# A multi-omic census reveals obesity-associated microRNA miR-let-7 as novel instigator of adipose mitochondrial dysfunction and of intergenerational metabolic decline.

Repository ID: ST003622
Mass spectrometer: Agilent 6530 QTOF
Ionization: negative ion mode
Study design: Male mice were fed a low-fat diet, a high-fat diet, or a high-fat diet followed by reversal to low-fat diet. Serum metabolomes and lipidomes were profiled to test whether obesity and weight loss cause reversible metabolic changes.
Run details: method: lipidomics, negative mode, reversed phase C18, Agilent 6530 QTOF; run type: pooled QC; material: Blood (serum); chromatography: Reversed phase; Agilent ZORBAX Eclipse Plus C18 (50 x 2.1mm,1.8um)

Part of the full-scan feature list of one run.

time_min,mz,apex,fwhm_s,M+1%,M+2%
5.93,352.217,2.1e3,101,-,-
5.94,171.136,1.8e3,14,-,-
5.94,288.025,1.5e3,4,-,-
5.94,1108.599,1.5e3,8,52,-
5.95,269.094,2.0e3,9,-,-
5.95,1114.616,2.0e3,7,65,-
5.96,489.395,2.0e3,7,35,-
5.96,740.605,1.3e3,7,64,-
5.96,779.624,1.3e3,8,-,-
5.96,254.223,1.1e3,23,-,-
5.97,269.249,2.1e3,21,-,-
5.97,838.642,2.0e3,7,55,-
5.97,906.552,1.9e3,7,51,-
5.97,736.530,1.6e3,14,-,-
5.97,1190.604,1.1e3,7,72,-
5.98,918.622,2.6e3,6,57,-
5.98,800.624,1.5e3,7,-,-
5.98,826.565,1.5e3,4,42,-
5.98,467.411,1.2e3,37,-,-
5.98,319.234,1.2e3,34,-,-
5.98,772.625,2.7e3,6,64,-
5.98,288.015,1.8e3,3,-,-
5.98,742.838,1.3e3,5,-,-
5.98,988.553,1.3e3,5,65,-
5.98,897.630,1.1e3,7,-,-
5.99,976.627,2.5e3,7,61,-
5.99,778.619,2.1e3,9,-,-
5.99,840.594,1.2e3,6,-,-
6.01,902.601,2.4e3,10,-,-
6.01,225.011,2.1e3,14,-,-
6.01,622.541,1.2e3,10,-,-
6.02,369.303,2.4e3,7,-,-
6.02,770.605,2.4e3,6,38,-
6.02,874.575,1.2e3,4,-,-
6.02,1013.555,1.4e3,4,52,-
6.02,381.302,1.2e3,9,-,-
6.03,219.007,1.6e3,3,-,-
6.04,760.532,2.0e3,14,53,-
6.04,637.471,1.4e3,7,-,-
6.04,383.178,1.2e3,8,-,-
